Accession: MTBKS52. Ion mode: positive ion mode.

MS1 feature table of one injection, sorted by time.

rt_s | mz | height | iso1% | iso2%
626 | 732.310 | 9.1e0 | - | -
626 | 178.997 | 3.0e0 | - | -
627 | 111.985 | 1.8e1 | - | -
627 | 705.345 | 6.4e0 | - | -
627 | 183.975 | 5.1e0 | - | -
627 | 735.294 | 4.1e0 | - | -
627 | 182.187 | 2.0e0 | - | -
628 | 115.967 | 1.8e1 | - | -
628 | 112.958 | 1.1e1 | - | -
628 | 677.386 | 9.3e0 | - | -
628 | 153.983 | 7.1e0 | - | -
628 | 144.982 | 6.1e0 | - | -
628 | 135.118 | 5.1e0 | - | -
628 | 367.647 | 8.2e0 | - | -
628 | 275.206 | 6.1e0 | - | -
628 | 309.223 | 5.1e0 | - | -
629 | 142.997 | 6.7e0 | - | -
629 | 404.325 | 3.0e0 | - | -
629 | 179.984 | 2.0e0 | - | -
629 | 113.016 | 1.3e1 | - | -
629 | 596.316 | 4.1e0 | - | -
630 | 497.317 | 1.9e1 | - | -
630 | 498.313 | 6.1e0 | - | -
630 | 110.526 | 6.1e0 | - | -
631 | 477.295 | 2.7e1 | - | -
631 | 128.957 | 3.2e1 | - | -
631 | 101.076 | 7.1e0 | - | -
631 | 269.171 | 4.1e0 | - | -
631 | 143.041 | 3.0e0 | - | -
632 | 367.151 | 2.9e1 | - | -
632 | 102.088 | 4.1e0 | - | -
632 | 694.418 | 3.1e1 | - | -
632 | 169.976 | 2.0e1 | - | -
633 | 171.997 | 9.1e0 | - | -
633 | 101.017 | 4.1e0 | - | -
634 | 540.314 | 4.1e0 | - | -
634 | 223.992 | 6.1e0 | - | -
634 | 102.105 | 4.1e0 | - | -
634 | 178.983 | 3.0e0 | - | -
635 | 111.521 | 2.0e1 | - | -
635 | 354.275 | 1.6e1 | - | -
636 | 138.978 | 4.1e0 | - | -
637 | 110.517 | 4.1e0 | - | -
637 | 130.972 | 2.8e1 | - | -
638 | 113.014 | 1.3e1 | - | -
638 | 699.379 | 1.5e1 | - | -
638 | 261.232 | 1.4e1 | - | -
638 | 293.213 | 1.1e1 | - | -
638 | 114.981 | 6.1e0 | - | -
638 | 102.088 | 3.0e0 | - | -
639 | 143.963 | 1.7e1 | - | -
639 | 426.286 | 3.0e0 | - | -
640 | 112.521 | 1.7e1 | - | -
640 | 731.299 | 1.3e1 | - | -
640 | 165.995 | 6.1e0 | - | -
640 | 187.976 | 3.0e0 | - | -
640 | 245.867 | 3.0e0 | - | -
641 | 111.983 | 1.5e1 | - | -
641 | 112.965 | 1.2e1 | - | -
641 | 243.892 | 9.1e0 | - | -
641 | 449.061 | 2.0e0 | - | -
641 | 321.888 | 4.1e0 | - | -
641 | 103.956 | 3.1e0 | - | -
642 | 112.960 | 1.3e1 | - | -
642 | 468.308 | 6.1e0 | - | -
643 | 223.987 | 6.8e0 | - | -
643 | 137.983 | 7.1e0 | - | -
644 | 128.953 | 3.2e1 | - | -
644 | 100.013 | 8.1e0 | - | -
644 | 172.960 | 3.0e0 | - | -
645 | 415.222 | 1.0e1 | - | -
645 | 258.888 | 9.1e0 | - | -
646 | 140.998 | 1.3e1 | - | -
646 | 101.013 | 5.1e0 | - | -
646 | 102.021 | 5.1e0 | - | -
646 | 127.980 | 6.1e0 | - | -
647 | 650.196 | 3.0e0 | - | -
647 | 730.296 | 1.6e1 | - | -
647 | 144.980 | 7.1e0 | - | -
648 | 515.313 | 6.1e0 | - | -
648 | 478.282 | 4.1e0 | - | -
648 | 331.145 | 9.1e0 | - | -
648 | 578.299 | 7.1e0 | - | -
649 | 182.978 | 1.6e1 | - | -
649 | 141.963 | 3.9e1 | - | -
649 | 102.128 | 4.1e0 | - | -
650 | 521.369 | 3.1e0 | - | -
650 | 149.021 | 3.0e0 | - | -
650 | 115.967 | 2.0e1 | - | -
650 | 117.961 | 9.1e0 | - | -
650 | 110.518 | 6.1e0 | - | -
651 | 184.985 | 2.6e1 | - | -
651 | 158.013 | 1.2e1 | - | -
651 | 100.013 | 1.1e1 | - | -
651 | 139.027 | 5.0e0 | - | -
651 | 128.955 | 3.2e1 | - | -
651 | 114.978 | 8.1e0 | - | -
652 | 139.992 | 3.1e1 | - | -
652 | 330.136 | 7.1e0 | - | -
652 | 412.208 | 4.1e0 | - | -
652 | 321.908 | 2.0e0 | - | -
652 | 115.967 | 2.0e1 | - | -
652 | 126.972 | 5.1e0 | - | -
652 | 102.040 | 2.0e0 | - | -
653 | 113.018 | 1.4e1 | - | -
653 | 111.981 | 1.1e1 | - | -
654 | 102.016 | 4.1e0 | - | -
654 | 130.968 | 2.9e1 | - | -
654 | 101.507 | 7.1e0 | - | -
655 | 241.886 | 1.7e1 | - | -
655 | 111.985 | 1.2e1 | - | -
656 | 577.274 | 1.1e1 | - | -
656 | 101.012 | 5.1e0 | - | -
656 | 102.128 | 3.0e0 | - | -
656 | 128.953 | 3.4e1 | - | -
657 | 506.263 | 1.7e1 | - | -
657 | 101.064 | 8.1e0 | - | -
657 | 139.030 | 5.1e0 | - | -
657 | 102.096 | 5.1e0 | - | -
657 | 279.063 | 4.1e0 | - | -
658 | 469.241 | 1.1e1 | - | -
658 | 243.891 | 7.1e0 | - | -
658 | 527.243 | 1.4e1 | - | -
659 | 100.012 | 8.1e0 | - | -
659 | 102.011 | 4.1e0 | - | -
660 | 101.510 | 7.1e0 | - | -
660 | 158.006 | 1.3e1 | - | -
660 | 577.299 | 1.0e1 | - | -
661 | 149.950 | 4.1e0 | - | -
661 | 199.168 | 5.1e0 | - | -
661 | 242.893 | 4.1e0 | - | -
661 | 432.879 | 3.0e0 | - | -
662 | 505.258 | 3.3e1 | - | -
662 | 113.018 | 1.2e1 | - | -
662 | 101.077 | 7.1e0 | - | -
662 | 101.016 | 4.7e0 | - | -
662 | 102.100 | 3.0e0 | - | -
662 | 160.981 | 5.3e0 | - | -
663 | 184.990 | 2.4e1 | - | -
663 | 102.131 | 6.1e0 | - | -
663 | 480.294 | 9.1e0 | - | -
663 | 112.960 | 9.1e0 | - | -
663 | 101.506 | 6.1e0 | - | -
663 | 121.107 | 4.1e0 | - | -
663 | 300.989 | 3.0e0 | - | -
664 | 186.962 | 3.7e1 | - | -
664 | 279.230 | 8.1e0 | - | -
664 | 187.577 | 3.0e0 | - | -
664 | 143.964 | 2.4e1 | - | -
664 | 113.022 | 1.6e1 | - | -
664 | 156.984 | 1.3e1 | - | -
664 | 348.146 | 6.1e0 | - | -
664 | 536.287 | 2.0e0 | - | -
665 | 337.284 | 1.2e1 | - | -
665 | 125.970 | 6.1e0 | - | -
665 | 333.137 | 5.1e0 | - | -
665 | 282.916 | 4.1e0 | - | -
665 | 100.016 | 8.1e0 | - | -
665 | 145.966 | 4.1e0 | - | -
665 | 100.951 | 3.0e0 | - | -
666 | 112.519 | 1.7e1 | - | -
666 | 110.515 | 5.1e0 | - | -
666 | 130.967 | 2.1e1 | - | -
667 | 334.261 | 2.6e1 | - | -
667 | 115.966 | 2.1e1 | - | -
667 | 127.973 | 2.6e0 | - | -
667 | 124.953 | 3.0e0 | - | -
667 | 113.529 | 3.0e0 | - | -
667 | 122.959 | 2.0e0 | - | -
668 | 452.242 | 1.6e1 | - | -
668 | 634.226 | 1.0e1 | - | -
669 | 635.213 | 3.2e1 | - | -
669 | 141.996 | 1.1e1 | - | -
669 | 499.329 | 2.0e0 | - | -
670 | 165.987 | 1.0e1 | - | -
670 | 110.523 | 6.1e0 | - | -
670 | 178.979 | 4.1e0 | - | -
670 | 113.018 | 1.7e1 | - | -
671 | 159.968 | 1.0e1 | - | -
671 | 114.969 | 8.1e0 | - | -
671 | 126.970 | 3.0e0 | - | -
671 | 139.991 | 3.2e1 | - | -
672 | 497.328 | 1.0e1 | - | -
672 | 261.225 | 6.8e0 | - | -
672 | 505.263 | 2.4e1 | - | -
672 | 143.960 | 2.2e1 | - | -
672 | 633.208 | 1.8e1 | - | -
673 | 130.970 | 3.0e1 | - | -
673 | 128.953 | 2.2e1 | - | -
673 | 159.968 | 1.0e1 | - | -
673 | 317.232 | 3.3e0 | - | -
673 | 518.314 | 3.0e0 | - | -
673 | 101.078 | 1.0e1 | - | -
674 | 636.231 | 7.1e0 | - | -
674 | 482.112 | 3.0e0 | - | -
674 | 153.010 | 2.0e0 | - | -
674 | 353.276 | 2.8e1 | - | -
675 | 489.282 | 4.1e0 | - | -
675 | 137.967 | 5.1e0 | - | -
675 | 101.014 | 4.1e0 | - | -
676 | 158.006 | 1.1e1 | - | -
676 | 291.208 | 4.1e0 | - | -
676 | 102.034 | 6.1e0 | - | -
677 | 470.247 | 1.9e1 | - | -
677 | 337.271 | 1.3e1 | - | -
677 | 500.279 | 7.1e0 | - | -
678 | 112.961 | 9.1e0 | - | -
678 | 110.520 | 8.1e0 | - | -
678 | 139.992 | 3.0e1 | - | -
678 | 259.210 | 1.6e1 | - | -
679 | 507.276 | 3.3e1 | - | -
679 | 156.987 | 1.1e1 | - | -
679 | 114.973 | 6.7e0 | - | -
679 | 527.247 | 2.8e1 | - | -
679 | 171.990 | 7.1e0 | - | -
680 | 636.210 | 1.0e1 | - | -
680 | 558.185 | 1.9e1 | - | -
680 | 560.198 | 1.5e1 | - | -
680 | 287.634 | 9.0e0 | - | -
681 | 261.220 | 1.3e1 | - | -
681 | 580.300 | 1.9e1 | - | -
682 | 637.208 | 1.7e1 | - | -
682 | 140.994 | 1.6e1 | - | -
682 | 561.300 | 9.0e0 | - | -
683 | 635.198 | 2.1e1 | 57 | -
683 | 223.990 | 6.1e0 | - | -
684 | 412.218 | 1.2e1 | - | -
684 | 633.205 | 2.6e1 | - | -
685 | 139.991 | 3.3e1 | - | -
685 | 581.305 | 1.0e1 | - | -
685 | 102.090 | 8.1e0 | - | -
685 | 110.519 | 5.1e0 | - | -
685 | 354.274 | 9.1e0 | - | -
685 | 529.265 | 7.1e0 | - | -
685 | 102.125 | 4.1e0 | - | -
686 | 201.011 | 3.6e0 | - | -
686 | 128.954 | 2.7e1 | - | -
686 | 140.996 | 1.8e1 | - | -
686 | 241.894 | 1.2e1 | - | -
687 | 632.212 | 1.9e1 | - | -
687 | 470.238 | 1.2e1 | - | -
687 | 171.993 | 7.1e0 | - | -
687 | 101.014 | 6.3e0 | - | -
687 | 546.351 | 5.1e0 | - | -
687 | 542.327 | 1.3e1 | - | -
687 | 287.630 | 1.2e1 | - | -
687 | 113.021 | 1.1e1 | - | -
687 | 142.991 | 1.0e1 | - | -
687 | 114.974 | 8.1e0 | - | -
687 | 102.016 | 3.0e0 | - | -
688 | 633.215 | 2.6e1 | - | -
688 | 452.247 | 1.5e1 | - | -
688 | 100.012 | 1.0e1 | - | -
688 | 392.199 | 5.1e0 | - | -
689 | 635.210 | 2.2e1 | - | -
689 | 101.507 | 6.1e0 | - | -
690 | 110.020 | 3.6e1 | - | -
691 | 497.305 | 1.1e1 | - | -
692 | 532.366 | 1.3e1 | - | -
692 | 480.294 | 1.0e1 | - | -
693 | 523.297 | 1.9e1 | - | -
693 | 112.518 | 1.8e1 | - | -
693 | 559.181 | 8.1e0 | - | -
693 | 110.520 | 6.0e0 | - | -
693 | 145.961 | 1.1e1 | - | -
694 | 113.016 | 1.5e1 | - | -
694 | 111.523 | 2.1e1 | - | -
694 | 242.892 | 5.1e0 | - | -
695 | 338.287 | 1.2e1 | - | -
695 | 101.072 | 1.3e1 | - | -
695 | 182.200 | 5.1e0 | - | -
696 | 186.966 | 2.8e1 | - | -
696 | 159.974 | 1.2e1 | - | -
696 | 100.017 | 8.8e0 | - | -
697 | 102.030 | 4.1e0 | - | -
697 | 473.149 | 2.0e0 | - | -
698 | 112.089 | 4.1e0 | - | -
698 | 109.100 | 3.0e0 | - | -
698 | 469.248 | 2.5e1 | - | -
698 | 488.246 | 1.2e1 | - | -
699 | 130.972 | 1.9e1 | - | -
699 | 141.001 | 1.5e1 | - | -
699 | 169.975 | 6.1e0 | - | -
699 | 173.131 | 2.0e0 | - | -
699 | 141.963 | 3.6e1 | - | -
699 | 333.247 | 3.4e1 | - | -
699 | 112.518 | 1.5e1 | - | -
699 | 532.355 | 9.6e0 | - | -
699 | 196.000 | 6.1e0 | - | -
699 | 207.013 | 2.0e0 | - | -
700 | 597.311 | 2.0e1 | - | -
700 | 137.971 | 6.1e0 | - | -
700 | 309.051 | 5.1e0 | - | -
700 | 103.959 | 3.0e0 | - | -
701 | 507.273 | 2.1e1 | - | -
701 | 223.988 | 8.1e0 | - | -
702 | 337.274 | 3.1e1 | - | -
702 | 489.281 | 2.8e1 | - | -
702 | 241.897 | 1.5e1 | - | -
702 | 113.017 | 1.1e1 | - | -
702 | 100.010 | 9.1e0 | - | -
702 | 111.410 | 2.0e0 | - | -
703 | 130.967 | 1.6e1 | - | -
703 | 454.317 | 9.1e0 | - | -
703 | 114.017 | 3.5e0 | - | -
703 | 580.296 | 1.1e1 | - | -
704 | 261.227 | 1.1e1 | - | -
704 | 167.979 | 4.1e0 | - | -
704 | 115.967 | 2.3e1 | - | -
704 | 140.951 | 6.1e0 | - | -
704 | 213.891 | 5.1e0 | - | -
705 | 241.888 | 1.6e1 | - | -
705 | 165.989 | 1.3e1 | - | -
705 | 102.032 | 8.2e0 | - | -
705 | 124.961 | 4.1e0 | - | -
705 | 117.960 | 9.1e0 | - | -
706 | 280.238 | 1.2e1 | - | -
706 | 243.888 | 1.1e1 | - | -
706 | 127.977 | 3.0e0 | - | -
706 | 112.520 | 1.6e1 | - | -
706 | 117.934 | 4.1e0 | - | -
707 | 186.966 | 2.9e1 | - | -
707 | 522.298 | 2.9e1 | - | -
707 | 353.279 | 2.7e1 | - | -
707 | 100.008 | 8.1e0 | - | -
707 | 125.969 | 5.1e0 | - | -
707 | 156.971 | 5.1e0 | - | -
707 | 544.281 | 3.0e0 | - | -
708 | 158.004 | 1.2e1 | - | -
709 | 111.521 | 3.3e1 | - | -
709 | 336.268 | 1.4e1 | - | -
709 | 478.292 | 3.0e0 | - | -
709 | 182.964 | 1.4e1 | - | -
709 | 126.965 | 3.0e0 | - | -
710 | 101.015 | 7.1e0 | - | -
710 | 182.189 | 5.1e0 | - | -
711 | 280.244 | 1.0e1 | - | -
711 | 533.368 | 7.1e0 | - | -
711 | 102.011 | 7.1e0 | - | -
711 | 114.970 | 5.1e0 | - | -
712 | 433.251 | 1.9e1 | - | -
712 | 101.515 | 5.1e0 | - | -
712 | 143.963 | 2.6e1 | - | -
713 | 528.421 | 2.4e1 | - | -
713 | 199.996 | 6.1e0 | - | -
713 | 525.402 | 2.0e0 | - | -
713 | 279.235 | 3.0e1 | - | -
713 | 261.222 | 1.0e1 | - | -
713 | 167.996 | 4.1e0 | - | -
713 | 543.430 | 2.0e0 | - | -
714 | 130.014 | 8.3e0 | - | -
714 | 454.374 | 2.1e1 | - | -
714 | 467.359 | 1.5e1 | - | -
714 | 124.957 | 8.1e0 | - | -
714 | 101.511 | 5.1e0 | - | -
715 | 424.361 | 1.9e1 | - | -
715 | 100.014 | 1.5e1 | - | -
715 | 117.962 | 1.1e1 | - | -
715 | 487.119 | 3.0e0 | - | -
715 | 423.340 | 2.3e1 | - | -
715 | 507.287 | 1.2e1 | - | -
715 | 512.413 | 9.1e0 | - | -
716 | 522.291 | 2.6e1 | - | -
716 | 243.890 | 1.3e1 | - | -
716 | 110.525 | 6.1e0 | - | -
716 | 103.960 | 5.1e0 | - | -
716 | 102.510 | 4.7e0 | - | -
716 | 291.259 | 1.9e1 | - | -
716 | 579.303 | 1.7e1 | - | -
717 | 241.893 | 1.8e1 | - | -
717 | 142.989 | 1.3e1 | - | -
717 | 107.067 | 4.2e0 | - | -
717 | 403.161 | 3.0e0 | - | -
717 | 139.994 | 3.8e1 | - | -
717 | 115.964 | 1.7e1 | - | -
717 | 108.019 | 3.0e0 | - | -
718 | 154.999 | 1.1e1 | - | -
718 | 108.967 | 4.1e0 | - | -
718 | 499.403 | 3.0e0 | - | -
718 | 113.019 | 1.9e1 | - | -
718 | 165.983 | 1.3e1 | - | -
718 | 101.507 | 1.1e1 | - | -
718 | 455.374 | 1.0e1 | - | -
718 | 383.142 | 5.1e0 | - | -
719 | 434.251 | 6.3e0 | - | -
719 | 109.524 | 4.1e0 | - | -
719 | 114.019 | 4.1e0 | - | -
719 | 131.926 | 2.0e0 | - | -
719 | 470.378 | 2.0e0 | - | -
720 | 410.351 | 3.2e1 | - | -
720 | 185.992 | 4.1e0 | - | -
720 | 379.311 | 2.9e1 | - | -
720 | 130.971 | 2.0e1 | - | -
721 | 112.522 | 1.9e1 | - | -
721 | 327.250 | 1.0e1 | - | -
721 | 138.981 | 7.1e0 | - | -
721 | 101.009 | 5.1e0 | - | -
721 | 261.228 | 6.1e0 | - | -
722 | 140.963 | 1.1e1 | - | -
723 | 357.272 | 3.5e1 | - | -
